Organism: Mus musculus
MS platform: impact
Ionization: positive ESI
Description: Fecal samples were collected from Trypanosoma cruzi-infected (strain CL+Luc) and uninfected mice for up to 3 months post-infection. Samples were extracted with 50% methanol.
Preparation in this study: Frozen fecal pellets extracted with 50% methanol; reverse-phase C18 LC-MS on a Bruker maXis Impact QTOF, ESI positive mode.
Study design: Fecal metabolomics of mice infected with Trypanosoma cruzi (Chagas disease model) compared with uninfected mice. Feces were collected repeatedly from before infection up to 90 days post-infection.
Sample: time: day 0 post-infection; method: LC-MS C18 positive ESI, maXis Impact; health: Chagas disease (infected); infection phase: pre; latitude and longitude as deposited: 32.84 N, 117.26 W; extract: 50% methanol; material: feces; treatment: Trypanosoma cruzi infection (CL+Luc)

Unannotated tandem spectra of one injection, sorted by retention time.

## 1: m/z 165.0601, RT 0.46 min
77.047 20
83.068 5
84.087 6
84.967 31
91.062 32
94.047 4
95.057 100
96.060 6
100.031 5
102.054 4
102.977 4
103.060 9
104.058 4
105.051 50
107.030 6
109.072 4
110.041 5
115.029 4
119.026 9
119.056 32
123.050 43
124.055 13
131.024 5
133.058 7
135.035 7
136.979 4
137.035 5
148.045 5
149.052 43
150.053 5
153.046 7
157.003 5
161.053 5

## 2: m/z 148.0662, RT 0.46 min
67.063 3
68.992 4
84.052 76
84.088 100
85.092 12
87.001 9
91.061 9
96.995 4
102.061 4
105.009 11
108.050 3
117.061 3
123.020 4
129.053 3
130.093 3

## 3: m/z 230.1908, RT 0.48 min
70.072 5
72.088 5
84.092 4
84.970 3
86.104 6
100.082 100
101.086 4
105.009 7
112.058 4
114.096 19
115.029 4
116.076 4
117.010 7
123.020 3
130.093 5
131.025 13
142.094 7
143.121 4
149.036 6
151.027 4
151.048 3
157.041 4
161.018 3
161.037 3
169.005 4
171.154 4
177.031 5
184.113 4
187.012 6
188.108 8
189.012 3
196.061 8
205.023 18
212.180 5
213.167 7
230.191 15

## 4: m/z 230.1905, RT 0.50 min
70.073 6
84.051 5
84.089 13
86.103 7
100.082 100
105.010 6
112.118 3
113.014 3
114.097 13
117.009 9
119.025 5
123.021 3
125.076 3
131.026 6
133.042 3
149.034 4
150.063 5
159.019 4
177.030 4
187.013 5
188.107 6
196.065 4
205.024 9
230.190 19

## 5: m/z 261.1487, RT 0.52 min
84.051 15
84.088 43
86.104 100
98.982 7
101.012 11
119.024 8
129.010 19
130.055 20
130.092 10
131.025 9
132.108 84
143.025 14
145.039 7
147.020 21
149.038 8
159.020 7
161.035 17
163.000 9
170.086 8
177.029 11
189.037 8
190.993 9
195.119 15
200.131 14
211.034 11
213.051 7
213.128 11
215.143 18
218.987 10
229.045 21
230.048 8
236.044 8
246.092 8
254.058 32
256.056 9
261.150 13

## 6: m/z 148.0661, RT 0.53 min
84.052 100
84.088 74
85.037 4
87.000 13
87.034 4
91.062 7
96.995 4
100.030 8
102.061 6
105.009 27
118.040 7
122.027 5
123.022 10
128.027 10

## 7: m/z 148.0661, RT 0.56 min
68.991 5
82.021 3
84.052 100
84.088 57
85.055 5
85.093 4
87.001 12
91.061 5
100.032 4
102.061 4
103.060 4
105.009 12
119.025 5
123.019 9
128.028 5
130.059 3
133.041 5

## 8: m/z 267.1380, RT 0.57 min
84.089 28
86.104 6
96.051 17
98.983 22
110.043 8
110.077 11
116.992 8
122.079 8
126.098 9
130.093 18
135.002 6
135.036 15
136.068 46
137.051 27
137.114 13
145.037 6
147.003 6
149.017 6
150.060 11
152.062 100
153.044 18
161.036 7
162.999 18
167.032 6
177.012 9
180.104 6
190.993 11
192.989 8
200.975 12
201.133 7
203.055 7
218.988 20
220.988 14
221.171 10
225.127 8
267.139 34

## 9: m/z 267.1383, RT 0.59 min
84.088 35
84.968 3
85.072 5
86.103 5
96.050 13
98.982 21
110.042 5
110.077 7
116.993 10
119.037 4
122.078 8
123.050 4
126.097 6
130.092 20
135.002 6
135.035 13
136.067 41
137.050 24
137.115 5
147.017 6
150.062 15
152.063 100
153.047 21
154.091 5
157.039 3
159.002 4
161.034 4
162.061 6
162.997 9
190.994 8
218.988 6
219.025 4
219.989 4
221.169 8
234.957 6
267.138 33

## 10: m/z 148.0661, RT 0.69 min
77.046 6
84.052 100
84.088 52
85.092 10
91.061 6
95.056 11
103.060 25
105.049 9
107.055 31
130.094 5

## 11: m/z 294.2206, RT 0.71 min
72.088 7
84.088 4
86.104 5
88.046 11
107.055 34
114.071 6
120.087 22
126.061 5
129.110 5
130.056 5
130.092 4
136.080 4
138.061 8
144.073 5
144.109 5
149.062 8
150.040 4
162.059 11
166.093 9
178.036 5
188.034 5
194.036 9
196.047 11
204.018 8
206.122 100
207.125 9
222.028 16
224.022 5
236.043 5
238.058 7
240.039 13
250.023 10
252.019 6
264.037 8
270.022 9
277.194 9

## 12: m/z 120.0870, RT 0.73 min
77.046 42
91.061 38
92.065 4
95.056 43
102.053 9
103.061 100
104.064 12
105.051 63
106.054 4
118.072 9
120.087 19

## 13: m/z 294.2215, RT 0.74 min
72.089 4
84.089 4
107.056 34
108.057 3
114.073 4
120.087 11
149.065 7
162.060 7
194.037 3
196.052 9
206.122 100
207.125 10
222.031 7
223.029 4
224.029 3
238.062 6
240.040 6
250.024 7
252.016 5
264.041 5
270.022 4
277.195 8

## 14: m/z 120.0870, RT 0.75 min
77.046 30
91.062 45
95.056 31
96.059 4
102.053 6
103.061 100
104.064 8
105.051 78
106.054 4
118.071 17
120.087 14

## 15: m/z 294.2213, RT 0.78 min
72.089 7
107.055 39
108.058 5
120.087 6
149.065 10
162.059 3
206.122 100
207.125 12
222.031 3
250.024 3
270.024 4
277.195 10

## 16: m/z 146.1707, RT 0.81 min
72.088 5
77.046 7
79.062 5
84.052 18
84.088 16
84.968 5
95.056 8
98.981 4
100.118 3
103.060 11
105.050 10
107.055 100
108.059 7
112.117 4
128.055 6

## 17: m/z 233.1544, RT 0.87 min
70.071 52
74.069 42
84.087 100
86.102 37
98.981 64
103.064 28
107.056 29
112.092 39
120.088 76
144.106 27
146.065 43
162.056 37
174.988 27
198.934 65
203.942 40
216.947 52

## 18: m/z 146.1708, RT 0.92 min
72.089 10
77.046 8
84.088 15
105.051 12
107.056 100
108.059 6
112.119 7

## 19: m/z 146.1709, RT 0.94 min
72.088 7
77.046 5
84.088 13
91.062 5
95.056 8
105.051 16
107.055 100
108.061 7
112.120 5
128.056 3

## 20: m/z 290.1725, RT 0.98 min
72.090 17
84.052 7
84.086 9
85.035 9
86.104 26
100.082 5
107.056 60
110.076 7
111.048 6
112.117 5
121.071 5
130.094 6
137.031 5
143.124 28
146.059 4
149.067 13
160.051 5
175.124 5
182.979 6
185.994 4
200.988 9
204.001 7
206.093 6
206.122 100
222.011 15
223.149 4
224.006 6
234.958 5
239.102 4
263.910 4
266.045 5
277.194 14
284.052 5

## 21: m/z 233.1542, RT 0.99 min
74.068 100
84.088 72
84.963 24
86.104 73
110.079 24
126.098 25
129.106 22
130.095 24
167.007 21
168.932 19
169.935 19
174.990 19
185.016 21
198.936 59
208.930 19
213.925 26
216.944 62

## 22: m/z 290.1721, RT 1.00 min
72.089 13
84.088 17
86.103 26
100.083 6
107.055 58
116.077 5
124.046 6
130.093 6
140.008 5
143.125 40
149.064 6
175.123 7
182.981 7
184.981 5
200.989 7
204.003 12
206.076 8
206.122 100
215.142 7
222.012 29
240.021 12
264.909 8
266.041 10
277.193 8
284.055 12

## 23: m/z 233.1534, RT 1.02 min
74.068 62
84.088 44
86.103 100
91.060 17
105.077 18
110.076 34
120.084 24
130.072 32
132.018 28
132.107 46
146.064 31
158.071 20
167.009 18
174.990 19
186.940 22
198.938 93
216.945 98

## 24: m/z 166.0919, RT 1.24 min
77.048 7
79.064 4
84.967 16
91.061 5
93.076 5
95.055 6
102.977 3
103.061 66
105.051 11
117.062 3
120.087 100
121.092 4

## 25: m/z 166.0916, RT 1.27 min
79.062 5
84.967 20
91.062 8
93.077 6
95.056 7
102.978 4
103.060 72
104.063 3
105.051 13
117.062 4
120.087 100
121.090 6
133.984 3

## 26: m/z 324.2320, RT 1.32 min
72.089 5
84.088 3
100.080 5
110.079 3
120.090 3
136.082 3
137.066 74
138.069 7
179.075 10
236.132 100
237.135 8
306.026 3
307.207 17
324.231 5

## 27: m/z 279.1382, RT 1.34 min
70.073 9
72.089 6
84.087 9
84.969 4
91.061 28
110.076 5
114.058 4
116.077 30
119.056 27
120.059 4
120.088 7
121.031 4
130.093 8
136.051 4
136.081 100
137.085 15
169.935 7
170.971 7
182.087 7
201.928 4
212.923 8
213.930 4
217.949 6
230.935 6
234.958 4
235.148 5
235.953 25
236.014 4
236.952 21
248.946 9
252.967 5
253.966 7
254.022 4
254.967 9
263.911 4

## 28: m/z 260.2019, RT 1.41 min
84.051 7
84.089 11
86.103 9
100.082 6
149.016 9
159.001 6
174.989 6
194.914 11
198.938 7
212.926 17
216.945 12
218.940 5
230.936 8
234.956 100
235.955 16
236.955 12
244.941 6
248.947 17
252.963 29
254.960 9

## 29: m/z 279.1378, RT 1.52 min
70.072 9
84.087 4
84.967 6
91.062 13
100.083 7
116.078 28
117.076 4
118.093 10
119.056 23
136.081 100
137.083 8
146.068 4
147.049 4
169.938 7
183.918 5
203.945 4
213.928 13
230.933 5
234.957 8
235.952 21
236.953 10
248.944 3
253.967 10
254.960 4
263.912 4

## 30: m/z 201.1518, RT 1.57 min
84.968 5
86.104 5
91.061 17
115.061 21
116.077 6
117.063 10
118.071 100
120.958 5
122.954 6
125.005 10
130.071 24
130.102 6
132.086 26
132.979 5
138.970 16
140.964 17
142.071 34
143.007 6
143.078 42
144.086 38
146.066 61
150.959 6
155.066 7
156.980 13
158.100 5
158.976 31
159.097 23
170.064 16
174.990 53
175.123 8
176.986 79
177.985 9
178.983 10
184.974 10
188.073 8
194.995 27

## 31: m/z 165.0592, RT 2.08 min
84.967 100
102.977 19
120.085 7
124.982 7
133.985 25
142.991 18
143.986 7

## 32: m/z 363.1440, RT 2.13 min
86.043 11
113.075 5
144.087 6
150.063 5
162.061 5
176.074 6
205.106 5
232.111 6
233.099 5
260.106 25
277.911 5
278.118 49
279.123 8
304.096 100
305.102 20
337.207 5
338.911 9

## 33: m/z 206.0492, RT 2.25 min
84.966 4
91.059 4
104.057 6
115.059 8
116.066 3
117.075 6
118.072 41
119.076 3
120.959 4
130.072 8
132.050 63
132.088 12
133.055 7
138.969 5
142.071 14
143.079 21
144.052 5
144.085 16
145.089 5
146.065 30
156.980 20
158.976 3
159.095 5
160.046 10
160.081 4
162.059 5
166.969 4
170.063 7
174.989 35
178.055 100
179.058 7
184.974 12
188.073 6
206.051 5

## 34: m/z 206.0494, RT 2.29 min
84.967 4
91.059 4
104.056 6
104.964 4
105.052 4
115.061 3
117.067 4
118.072 28
120.958 3
130.070 5
132.050 79
132.086 7
133.055 4
138.970 7
142.071 8
143.079 14
144.087 11
145.090 4
146.065 33
147.068 4
148.046 6
156.978 16
158.996 8
159.095 4
160.046 21
162.060 7
170.067 6
174.991 27
178.055 100
184.975 15
188.076 4
192.997 3

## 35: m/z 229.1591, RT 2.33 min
70.073 25
72.089 20
84.967 5
86.104 58
91.061 7
107.055 6
115.062 6
116.077 100
117.078 5
121.072 7
123.050 19
130.071 5
137.071 5
149.065 19
163.082 12
174.991 13
176.988 8
185.076 5
200.949 7

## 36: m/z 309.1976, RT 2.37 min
84.089 12
86.103 9
107.055 3
110.077 16
116.076 4
129.111 4
130.092 7
137.113 100
138.115 10
140.077 4
149.112 4
156.082 4
158.101 7
163.126 5
205.020 5
205.173 3
206.123 5
220.184 10
221.017 5
221.170 44
222.172 5
222.203 7
223.032 9
239.029 9
241.038 6
242.083 4
246.205 3
257.036 5
262.194 10
263.197 4
264.210 49
265.039 5
265.216 10
266.190 29
267.190 4
290.191 5

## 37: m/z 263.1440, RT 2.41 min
72.088 5
84.088 9
86.105 7
91.061 4
110.077 11
117.072 5
118.070 5
120.085 9
129.107 7
130.072 6
137.043 5
137.066 100
142.070 9
143.081 11
144.090 6
146.066 13
156.083 6
159.098 15
165.064 5
170.066 64
171.069 9
188.078 23
189.082 6
197.045 7
202.149 5
212.036 4
215.060 6
230.035 7
234.955 15
244.940 13
250.150 7
252.968 6
259.045 6

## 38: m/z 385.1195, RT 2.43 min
70.074 12
74.069 6
84.087 8
86.102 6
98.067 9
112.057 100
112.093 6
113.058 6
120.050 8
129.111 6
130.095 11
136.082 8
144.071 22
147.061 75
148.064 5
152.052 5
158.099 5
160.034 5
173.134 7
183.084 5
187.113 6
190.066 93
191.068 8
195.116 5
210.089 6
224.051 6
229.129 7
242.067 9
263.102 5
283.130 6
336.921 6

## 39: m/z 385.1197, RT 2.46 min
96.051 7
110.077 5
112.057 85
113.060 6
119.065 6
120.050 8
122.031 5
129.109 3
130.084 4
134.037 4
136.078 4
144.071 10
147.061 71
147.118 3
149.069 4
152.050 4
158.096 3
167.085 5
172.104 3
173.132 7
190.066 100
191.069 13
192.066 3
197.133 4
212.103 4
221.065 4
242.060 8
281.106 5
290.697 4

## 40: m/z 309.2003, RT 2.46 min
84.088 8
86.104 5
110.078 6
130.092 7
137.113 100
138.116 11
140.077 5
150.119 4
177.108 4
202.102 3
205.021 3
205.174 7
220.185 12
221.169 45
222.173 6
222.202 5
223.032 8
241.043 6
246.201 4
262.196 18
263.196 4
264.211 67
265.215 15
266.190 37
267.195 6
309.204 32
